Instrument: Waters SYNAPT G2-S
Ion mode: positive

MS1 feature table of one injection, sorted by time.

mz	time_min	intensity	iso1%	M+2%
455.224	6.96	9.3e2	-	-
393.152	7.02	2.0e3	-	-
173.132	7.02	2.0e3	-	-
171.117	7.02	9.6e2	-	-
207.138	7.02	8.5e2	-	-
267.169	7.08	9.6e2	-	-
377.229	7.08	5.4e2	-	-
321.257	7.16	9.8e2	-	-
163.148	7.16	9.7e2	-	-
303.231	7.16	8.3e2	-	-
467.225	7.16	6.0e2	-	-
493.237	7.16	4.5e2	-	-
471.255	7.16	3.5e2	-	-
366.263	7.21	1.7e3	-	-
308.206	7.21	7.4e2	-	-
339.178	7.21	6.7e2	-	-
185.115	7.21	5.8e2	-	-
158.963	7.21	3.0e2	-	-
515.299	7.29	6.9e2	-	-
429.239	7.29	3.5e2	-	-
195.088	7.29	3.2e2	-	-
105.954	7.29	3.0e2	-	-
495.254	7.35	8.2e2	-	-
383.329	7.35	4.9e2	-	-
218.928	7.35	3.7e2	-	-
315.196	7.35	3.6e2	-	-
419.203	7.43	1.2e3	-	-
194.117	7.43	7.1e2	-	-
291.158	7.43	5.8e2	-	-
213.111	7.43	3.5e2	-	-
110.009	7.43	3.5e2	-	-
161.096	7.43	3.4e2	-	-
125.972	7.43	3.4e2	-	-
184.886	7.49	1.2e3	-	-
149.023	7.49	1.0e3	-	-
479.260	7.49	5.5e2	-	-
301.076	7.49	5.2e2	-	-
319.226	7.49	5.0e2	-	-
156.890	7.49	3.7e2	-	-
537.303	7.55	1.1e3	-	-
